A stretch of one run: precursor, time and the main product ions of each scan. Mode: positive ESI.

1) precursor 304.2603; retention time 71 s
101.9667 / 26
115.9614 / 48
116.9550 / 29
118.0474 / 31
122.0024 / 263
158.9202 / 27
160.0382 / 49
212.2518 / 65
228.9655 / 38
245.1470 / 33
256.2153 / 999
260.2783 / 22
267.2307 / 26
268.2054 / 25
276.0466 / 28
286.2518 / 226
287.1268 / 42

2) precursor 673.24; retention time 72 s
375.1942 / 733
376.2108 / 119
419.1938 / 636
510.1393 / 391
555.2524 / 133
559.4056 / 130
584.3828 / 123
585.4887 / 243
614.3569 / 208
628.3120 / 242
629.3964 / 173
635.3932 / 480
636.3887 / 597
637.3858 / 225
640.4561 / 342
654.3750 / 999
655.4010 / 508
656.3364 / 124

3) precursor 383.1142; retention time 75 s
270.2643 / 806
297.2157 / 193
299.3158 / 206
308.2571 / 138
311.2186 / 114
321.1768 / 107
323.2508 / 131
327.0804 / 999
336.2267 / 129
337.1841 / 209
339.2346 / 129
350.2764 / 329
353.1483 / 131
355.1710 / 196
364.3406 / 567
365.2885 / 385
366.2453 / 297
367.2184 / 189

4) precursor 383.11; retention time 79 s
255.2386 / 107
270.3199 / 857
299.1796 / 128
309.1660 / 104
323.1817 / 112
327.1627 / 999
335.2467 / 103
336.2179 / 208
337.0910 / 230
339.0839 / 128
350.2627 / 336
351.2122 / 123
355.1782 / 242
364.2743 / 456
365.1452 / 494
366.1436 / 308
367.1187 / 131
373.2997 / 111

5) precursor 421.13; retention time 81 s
146.9227 / 137
202.9457 / 67
221.0628 / 52
287.1610 / 29
293.1208 / 41
294.1064 / 55
295.2055 / 29
305.1875 / 26
321.0954 / 999
347.1489 / 45
349.1843 / 79
374.2453 / 30
375.1838 / 61
377.2092 / 106
388.1657 / 30
389.1482 / 42
402.2149 / 91
403.1652 / 107

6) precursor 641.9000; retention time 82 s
255.1876 / 343
515.3152 / 328
525.2114 / 480
555.4151 / 338
569.4182 / 380
581.2525 / 361
583.3152 / 389
585.3691 / 369
589.4009 / 374
595.2943 / 608
596.3053 / 396
597.3239 / 514
598.2589 / 417
605.2761 / 999
610.3237 / 488
623.3121 / 947
624.2797 / 789
625.2353 / 582

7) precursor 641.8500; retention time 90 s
255.1760 / 272
463.1795 / 189
525.2797 / 243
552.1991 / 311
555.2238 / 230
569.3254 / 216
581.2249 / 269
589.5631 / 242
595.3098 / 440
596.2678 / 221
597.2460 / 309
598.2327 / 399
605.3116 / 501
609.4111 / 231
610.5221 / 281
623.2709 / 576
624.3125 / 999
625.1769 / 325

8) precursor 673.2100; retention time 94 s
348.1734 / 175
375.1936 / 610
376.1303 / 150
419.2794 / 543
510.0949 / 450
511.1852 / 130
584.3051 / 259
585.2633 / 251
613.3954 / 134
614.3970 / 148
628.3931 / 260
635.1595 / 606
636.2817 / 999
637.3570 / 180
640.5341 / 268
654.2916 / 660
655.3635 / 625
663.1947 / 125

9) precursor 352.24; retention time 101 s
123.0387 / 139
147.0392 / 162
210.0359 / 191
211.0725 / 193
212.1555 / 115
278.1335 / 515
282.1163 / 999
305.2366 / 754
306.1938 / 224
308.1931 / 135
319.2141 / 144
320.1266 / 172
323.0638 / 131
324.1229 / 129
333.3216 / 365
334.1711 / 637
335.1817 / 97
342.7144 / 112

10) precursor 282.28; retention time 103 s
108.9235 / 35
128.0753 / 41
134.9865 / 50
142.0884 / 32
149.1138 / 62
151.0579 / 38
156.0065 / 37
163.1028 / 68
170.0723 / 42
177.0949 / 57
184.0607 / 44
191.1584 / 42
198.1763 / 49
212.1799 / 44
226.2345 / 35
247.1785 / 709
250.1740 / 275
265.1280 / 999

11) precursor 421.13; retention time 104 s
146.9478 / 133
202.9479 / 64
221.0728 / 53
287.2044 / 37
293.0853 / 37
294.1416 / 51
295.1672 / 38
321.0793 / 999
347.1625 / 47
349.1498 / 151
374.1872 / 42
375.1739 / 79
376.3415 / 41
377.1944 / 193
388.2281 / 38
389.1460 / 51
402.2302 / 115
403.1860 / 122

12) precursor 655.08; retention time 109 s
375.1837 / 187
437.2997 / 157
533.4172 / 158
534.2023 / 525
567.3315 / 204
569.1522 / 271
595.3073 / 358
597.4510 / 269
598.2164 / 614
608.3629 / 157
609.3868 / 161
610.2991 / 367
611.2634 / 364
622.3470 / 801
623.3004 / 317
635.7506 / 220
636.3807 / 999
637.3164 / 720

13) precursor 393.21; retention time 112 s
236.1608 / 115
250.0786 / 160
262.2259 / 258
263.1646 / 107
265.2083 / 117
278.1851 / 93
281.2104 / 347
305.2855 / 106
320.1691 / 97
333.2314 / 127
347.2740 / 178
349.1989 / 686
356.0208 / 166
357.1248 / 143
361.0176 / 339
374.3253 / 316
375.2188 / 999
376.3041 / 448

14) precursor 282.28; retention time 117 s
94.9894 / 32
109.0348 / 33
135.0837 / 52
136.9829 / 40
142.0333 / 37
149.0292 / 58
151.1196 / 36
156.1139 / 34
162.9971 / 61
177.0720 / 50
184.0583 / 36
191.0774 / 37
198.1740 / 44
212.1721 / 39
226.1106 / 41
247.1668 / 728
250.1091 / 286
265.1324 / 999

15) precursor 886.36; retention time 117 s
649.1877 / 282
650.2524 / 99
689.1917 / 226
690.2075 / 95
729.2029 / 32
767.1763 / 999
768.1689 / 369
807.2089 / 622
808.1749 / 262

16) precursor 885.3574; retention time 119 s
649.1678 / 279
650.1766 / 97
689.2203 / 228
690.2843 / 96
729.2023 / 30
767.1969 / 999
768.1842 / 373
807.1936 / 632
808.1830 / 272

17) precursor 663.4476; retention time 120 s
495.2552 / 28
551.2266 / 356
552.2457 / 100
607.2424 / 999
608.2304 / 235

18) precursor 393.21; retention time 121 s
223.1128 / 102
250.1738 / 208
254.1770 / 124
261.2831 / 158
262.1498 / 212
281.0763 / 317
287.0820 / 113
290.1882 / 136
305.1572 / 139
320.2254 / 230
335.3512 / 160
347.3006 / 191
349.2094 / 785
356.9292 / 230
361.1937 / 321
374.1881 / 369
375.1651 / 999
376.2682 / 435

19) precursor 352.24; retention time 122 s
123.0638 / 123
147.0460 / 145
194.1134 / 104
210.1596 / 163
211.0844 / 115
216.7841 / 97
278.1616 / 375
282.2121 / 999
305.2071 / 567
306.2935 / 250
308.2101 / 112
319.1956 / 157
320.1730 / 122
324.0523 / 101
333.1892 / 299
334.1700 / 679
335.1601 / 164
342.6540 / 115

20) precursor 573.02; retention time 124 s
233.0974 / 150
287.1369 / 109
331.1468 / 154
375.2062 / 105
381.0515 / 155
415.4236 / 127
431.3300 / 194
432.1921 / 149
434.4025 / 122
451.2128 / 225
453.1688 / 221
454.0695 / 152
494.0828 / 136
500.3832 / 999
529.2763 / 203
541.5270 / 112
554.2893 / 450
555.2692 / 423

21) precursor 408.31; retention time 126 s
250.2486 / 104
280.1296 / 95
284.1987 / 126
293.1517 / 308
296.2722 / 365
303.1675 / 267
320.1420 / 94
332.1617 / 136
334.2346 / 196
350.2849 / 341
362.2334 / 192
364.1409 / 179
370.9097 / 113
372.1739 / 181
376.0111 / 263
390.0768 / 999
391.3797 / 178
399.0182 / 284

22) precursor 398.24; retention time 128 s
210.1305 / 514
226.0114 / 111
267.0927 / 168
282.2050 / 284
308.3190 / 101
309.2321 / 140
313.2703 / 116
315.1821 / 466
324.1786 / 112
352.2415 / 463
354.2130 / 165
362.0158 / 188
366.1640 / 366
368.3055 / 103
380.2464 / 999
381.1959 / 150
382.1838 / 485
383.3091 / 768

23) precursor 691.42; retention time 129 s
375.2571 / 101
419.2139 / 159
420.2009 / 81
447.2975 / 81
463.2289 / 999
464.2654 / 66
475.3635 / 72
503.2117 / 174
529.1862 / 71
547.2276 / 89
571.3862 / 101
603.3708 / 92
631.3069 / 58
647.3917 / 76
649.4810 / 64
658.5995 / 65
672.6544 / 87
673.4015 / 105

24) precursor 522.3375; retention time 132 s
270.2734 / 173
298.3235 / 286
349.2760 / 106
375.2756 / 65
393.3242 / 147
419.2962 / 99
420.3668 / 62
435.2630 / 99
437.3255 / 531
449.3627 / 70
463.1854 / 999
464.3116 / 104
479.1631 / 695
480.1978 / 60
490.3383 / 138
491.3828 / 133
504.3997 / 98
505.2005 / 185

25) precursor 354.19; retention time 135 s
241.0928 / 114
253.1290 / 136
271.2410 / 168
279.1636 / 129
280.1301 / 232
281.0808 / 135
282.0979 / 177
283.1909 / 500
307.1945 / 392
308.0474 / 131
309.3056 / 258
310.2471 / 132
311.1611 / 109
321.0947 / 247
325.1189 / 292
335.1618 / 999
336.1373 / 888
337.1636 / 111

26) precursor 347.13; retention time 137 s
185.0034 / 971
247.1248 / 103
261.1174 / 626
284.2400 / 192
285.1989 / 120
287.1423 / 297
291.2891 / 130
300.2911 / 185
301.1521 / 216
303.1635 / 701
311.1805 / 129
314.1722 / 208
315.1651 / 230
317.2600 / 151
319.1400 / 108
328.2450 / 517
329.1191 / 999
330.2531 / 304

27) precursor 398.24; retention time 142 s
194.0606 / 137
210.1317 / 517
236.1300 / 174
267.1342 / 163
281.9949 / 485
309.1660 / 164
312.9557 / 142
315.0995 / 612
324.3318 / 142
352.2560 / 433
354.2950 / 128
365.2389 / 187
366.2288 / 317
375.1921 / 167
380.2891 / 999
381.2227 / 173
382.2147 / 403
383.2406 / 781

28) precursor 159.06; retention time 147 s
98.9241 / 999
102.8635 / 104
116.8490 / 435

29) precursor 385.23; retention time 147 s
170.8117 / 72
212.2323 / 57
229.1244 / 61
245.1568 / 111
273.0388 / 214
277.0509 / 59
287.1025 / 999
294.9495 / 194
311.1307 / 61
324.3315 / 347
325.0723 / 345
327.2061 / 67
339.2188 / 99
349.0254 / 95
353.2494 / 79
367.0313 / 495
368.1318 / 61
376.0237 / 71

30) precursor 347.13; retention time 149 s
184.9772 / 871
234.1304 / 149
261.2405 / 538
275.1077 / 179
284.2595 / 223
287.1523 / 333
291.0356 / 228
301.2384 / 223
302.3157 / 139
303.1611 / 851
311.1969 / 193
314.2703 / 211
315.2369 / 355
317.1770 / 159
319.0205 / 171
328.2516 / 541
329.1059 / 999
330.2962 / 348

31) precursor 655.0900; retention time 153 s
375.2562 / 311
376.1919 / 258
436.2358 / 166
509.2739 / 169
534.2208 / 760
552.3196 / 177
566.3783 / 207
592.2588 / 162
595.3632 / 424
596.2516 / 305
598.1667 / 999
609.4510 / 168
610.3170 / 350
611.3951 / 372
622.3479 / 633
636.3364 / 975
637.1934 / 314
637.8213 / 284

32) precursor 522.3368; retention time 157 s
270.2532 / 125
349.2272 / 149
375.1949 / 131
393.1987 / 215
419.2427 / 208
435.1835 / 88
437.1809 / 484
449.3143 / 187
463.1891 / 999
464.2036 / 112
465.2101 / 75
477.2916 / 123
479.1701 / 604
480.3917 / 77
490.4219 / 130
491.3351 / 207
504.5710 / 215
505.3248 / 298

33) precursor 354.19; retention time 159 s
241.1727 / 138
255.0981 / 119
263.1519 / 126
271.1464 / 130
279.1124 / 166
280.1151 / 217
281.1020 / 147
282.1105 / 279
283.1202 / 672
307.1920 / 376
308.1646 / 169
309.2432 / 401
310.2178 / 265
311.1741 / 144
321.0244 / 298
325.2406 / 260
335.2055 / 999
336.1340 / 907

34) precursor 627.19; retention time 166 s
331.2192 / 72
374.9808 / 61
437.1879 / 65
438.3114 / 65
503.3239 / 76
514.3730 / 63
537.2715 / 95
539.2147 / 249
551.2855 / 69
569.3580 / 129
582.3304 / 88
583.3324 / 80
591.2374 / 999
592.2925 / 99
594.2906 / 153
608.2159 / 243
609.2683 / 136
610.2072 / 62

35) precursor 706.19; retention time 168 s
419.2339 / 136
420.1771 / 66
421.2202 / 81
437.2361 / 64
449.3258 / 53
451.2375 / 84
463.2153 / 999
464.2789 / 130
503.1501 / 67
547.3953 / 122
563.3359 / 59
585.4437 / 160
591.2601 / 56
617.4888 / 131
661.3879 / 156
663.4130 / 151
673.3498 / 136
687.3179 / 155

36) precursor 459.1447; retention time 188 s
132.9645 / 372
177.0696 / 954
221.0342 / 550
265.0919 / 471
309.1035 / 706
327.2282 / 278
353.1070 / 384
371.1799 / 744
382.2992 / 258
399.2099 / 365
400.2870 / 746
413.1436 / 214
414.1566 / 198
415.1643 / 808
423.1447 / 198
427.1203 / 262
441.1624 / 999
442.1663 / 551

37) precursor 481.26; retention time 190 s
309.2191 / 152
341.1534 / 166
349.1807 / 180
375.2819 / 147
393.1683 / 252
407.2555 / 196
419.2178 / 185
420.2180 / 227
421.2445 / 134
435.1810 / 266
436.1954 / 309
437.1930 / 891
438.2381 / 131
448.3173 / 149
449.2628 / 664
462.2475 / 535
463.2334 / 999
472.0352 / 151

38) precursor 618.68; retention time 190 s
331.2325 / 142
375.0952 / 999
376.2437 / 176
419.2193 / 615
459.3316 / 105
498.3870 / 163
499.3254 / 204
503.3920 / 135
529.3932 / 111
531.3218 / 119
544.3484 / 109
574.3842 / 149
575.3846 / 138
585.4127 / 167
586.3958 / 114
587.3428 / 204
600.2123 / 172
601.3243 / 244

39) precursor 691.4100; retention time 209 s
375.1777 / 99
419.2474 / 133
420.2406 / 78
447.2944 / 52
463.2505 / 999
464.3159 / 121
503.2314 / 152
511.1741 / 52
529.2068 / 44
547.2456 / 102
571.3514 / 78
603.3849 / 88
631.2563 / 65
647.3060 / 89
649.4184 / 52
659.4135 / 53
672.5012 / 42
673.3696 / 113

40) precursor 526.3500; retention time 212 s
240.2883 / 165
241.2554 / 190
243.1219 / 809
283.2255 / 158
312.3009 / 215
315.1796 / 170
347.1526 / 793
365.0887 / 808
420.1475 / 149
437.2838 / 276
467.0748 / 999
481.2893 / 603
482.2299 / 486
493.2170 / 406
494.3073 / 158
507.3937 / 464
508.3443 / 491
509.1845 / 277

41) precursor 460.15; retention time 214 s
132.9572 / 411
176.9764 / 917
220.9410 / 488
264.9855 / 430
309.1105 / 759
352.9761 / 324
371.1894 / 711
382.3521 / 227
399.2140 / 438
400.2704 / 873
413.1408 / 218
414.3161 / 260
415.1792 / 795
423.3069 / 199
427.1558 / 271
441.1834 / 999
442.1831 / 632
443.2796 / 233

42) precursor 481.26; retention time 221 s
341.0834 / 173
349.1318 / 163
375.1617 / 170
393.2212 / 166
407.1532 / 157
409.2025 / 133
419.1895 / 214
420.3470 / 201
421.3193 / 167
435.2220 / 255
436.1964 / 296
437.1963 / 693
438.2860 / 131
448.4732 / 176
449.3160 / 638
462.2109 / 380
463.2180 / 999
471.4976 / 156

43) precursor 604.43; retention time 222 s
287.0934 / 63
331.1348 / 70
349.1373 / 87
375.1683 / 999
376.1899 / 97
393.2543 / 73
419.3119 / 75
459.2409 / 65
463.2213 / 71
483.3878 / 298
515.3425 / 156
523.3346 / 110
559.2458 / 117
561.3055 / 202
571.3723 / 100
585.3639 / 160
586.3246 / 72
587.1726 / 135

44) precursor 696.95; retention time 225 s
309.2894 / 243
415.2553 / 487
419.2852 / 585
479.2920 / 246
507.3320 / 265
508.3310 / 667
509.2665 / 133
526.3025 / 155
552.3252 / 193
609.3055 / 231
636.3196 / 223
650.3206 / 155
652.3456 / 304
653.3124 / 395
664.4288 / 987
665.3422 / 474
678.3309 / 591
679.3320 / 999

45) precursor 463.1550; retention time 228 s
199.0721 / 173
215.0851 / 115
305.1075 / 126
329.1010 / 201
333.1484 / 168
337.1338 / 999
338.1463 / 196
349.2709 / 221
375.2007 / 178
377.1942 / 230
391.2157 / 145
419.2024 / 451
420.2010 / 107
425.2054 / 153
431.2292 / 346
432.2409 / 118
445.1961 / 418
446.1885 / 264

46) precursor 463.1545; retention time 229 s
199.0840 / 176
215.0300 / 121
305.1236 / 120
329.1401 / 175
333.1557 / 175
337.1586 / 999
338.1615 / 157
349.1952 / 237
375.2965 / 179
377.1792 / 220
403.2174 / 105
417.2439 / 117
419.1935 / 482
420.2978 / 102
425.2483 / 158
431.2150 / 326
445.2084 / 409
446.1844 / 299

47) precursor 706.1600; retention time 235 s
419.2132 / 148
420.3457 / 95
421.2536 / 76
437.1710 / 50
463.2545 / 999
464.2992 / 105
503.3048 / 56
547.3393 / 172
563.2033 / 112
585.4509 / 158
591.3175 / 47
617.3947 / 133
631.3743 / 58
661.3715 / 97
663.5258 / 121
673.3641 / 94
687.3568 / 164
688.3092 / 50

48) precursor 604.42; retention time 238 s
331.0721 / 94
375.1896 / 999
376.1898 / 124
393.2523 / 137
419.2959 / 106
483.3614 / 318
484.3595 / 88
515.4065 / 154
523.3804 / 86
530.3950 / 194
545.2500 / 85
557.2969 / 83
559.3934 / 144
561.2982 / 205
571.3937 / 169
585.3242 / 346
586.3280 / 120
587.3672 / 137

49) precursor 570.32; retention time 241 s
261.1868 / 147
284.2802 / 630
285.2860 / 500
287.1106 / 999
288.1817 / 174
311.2717 / 423
312.2764 / 638
313.3182 / 192
419.2189 / 191
435.1498 / 230
481.3448 / 149
496.2788 / 161
497.3013 / 163
525.2941 / 465
537.3010 / 276
542.1719 / 158
551.3130 / 440
552.2854 / 342

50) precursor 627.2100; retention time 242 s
331.1943 / 69
438.2423 / 81
503.2363 / 58
511.2031 / 55
514.3426 / 69
537.2235 / 66
539.2810 / 215
551.2684 / 67
554.4547 / 70
569.3335 / 145
582.2816 / 92
583.3076 / 82
590.5679 / 68
591.3306 / 999
592.4125 / 74
594.3075 / 151
608.3121 / 202
609.1924 / 148

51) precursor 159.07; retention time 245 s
60.9039 / 41
98.8898 / 999
116.9187 / 435

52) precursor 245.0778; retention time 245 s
85.9941 / 32
87.9308 / 81
102.0765 / 68
105.9552 / 117
114.9688 / 24
120.0344 / 29
132.9177 / 22
163.1001 / 22
185.1011 / 45
186.1249 / 20
189.0953 / 40
202.2146 / 23
213.0897 / 43
214.1252 / 27
217.1052 / 73
218.0340 / 51
227.1846 / 519
228.1840 / 999

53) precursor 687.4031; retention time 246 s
375.1760 / 300
393.2842 / 137
400.0840 / 124
419.2200 / 999
420.3081 / 132
459.1893 / 698
460.3848 / 175
463.2497 / 117
525.3100 / 130
599.4536 / 205
600.4099 / 119
629.3234 / 173
643.4601 / 165
644.4194 / 234
655.4034 / 329
656.4441 / 263
669.4667 / 535
670.4718 / 482

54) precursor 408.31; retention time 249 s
225.2493 / 113
226.0928 / 152
277.8075 / 129
296.2839 / 140
306.1572 / 158
320.1698 / 211
332.3022 / 327
334.2719 / 249
349.2567 / 197
350.1616 / 999
362.2489 / 235
364.3152 / 166
372.2314 / 235
375.3647 / 116
376.2722 / 171
380.2206 / 95
390.0312 / 936
391.2389 / 124

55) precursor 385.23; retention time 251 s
171.0218 / 88
212.1995 / 83
245.1867 / 129
272.9826 / 218
276.9781 / 91
287.0967 / 999
294.9279 / 231
311.2050 / 70
323.2482 / 87
324.3659 / 335
324.9806 / 430
327.2752 / 54
339.0939 / 108
349.0318 / 124
353.1947 / 89
367.1405 / 514
368.2253 / 62
376.1050 / 54

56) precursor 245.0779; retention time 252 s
85.9300 / 45
87.9822 / 116
102.0263 / 87
105.9844 / 105
120.0394 / 50
120.9946 / 28
128.9854 / 54
147.0033 / 37
185.0905 / 54
186.1443 / 37
200.0432 / 31
213.1251 / 39
215.1945 / 34
217.0443 / 97
218.0245 / 65
227.1781 / 732
228.1862 / 999
229.0316 / 28

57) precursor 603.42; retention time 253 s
331.1114 / 121
349.3027 / 134
375.1613 / 999
376.1500 / 122
480.2306 / 97
483.3554 / 338
515.3882 / 150
523.3483 / 97
529.4581 / 109
557.2095 / 101
558.2990 / 145
559.3495 / 195
561.4406 / 148
567.2316 / 105
570.4152 / 163
571.3961 / 162
584.3183 / 265
585.3112 / 375

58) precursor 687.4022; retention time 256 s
375.1392 / 674
403.3097 / 96
419.2753 / 999
420.1540 / 127
459.1995 / 731
460.3705 / 113
509.1897 / 95
525.3660 / 125
527.2876 / 138
547.2726 / 112
599.4398 / 155
600.4631 / 102
629.1897 / 145
643.2982 / 159
644.4438 / 107
655.4385 / 347
669.5466 / 353
670.4561 / 267

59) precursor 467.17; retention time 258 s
245.1150 / 254
305.1744 / 225
377.2467 / 259
393.3820 / 395
394.2324 / 488
407.2282 / 116
408.3873 / 169
411.1901 / 111
420.2379 / 139
421.1573 / 209
422.2354 / 685
423.1838 / 232
434.4440 / 244
435.2855 / 999
437.1620 / 148
448.1741 / 447
449.2072 / 925
450.2762 / 444

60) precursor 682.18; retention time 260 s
311.3763 / 331
419.2013 / 307
463.3111 / 400
507.3169 / 534
509.3327 / 219
551.3027 / 414
557.3362 / 330
593.1421 / 233
597.3111 / 568
607.4031 / 236
621.2662 / 218
637.2985 / 353
638.3002 / 259
645.4131 / 247
649.3398 / 999
650.3569 / 482
663.3317 / 633
664.3259 / 396

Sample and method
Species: Aspergillus flavus
Mass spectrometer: LTQ FT
Study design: Interactions between the fungus Aspergillus flavus and two Ralstonia solanacearum strains, grown alone or side-by-side on medium, were profiled by mass spectrometry. The design compares co-cultures with monocultures and medium controls under two extraction solvents.
Extract: butanol
Treatment: monoculture (grown alone)
Data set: Peanut Pathogen Interactions
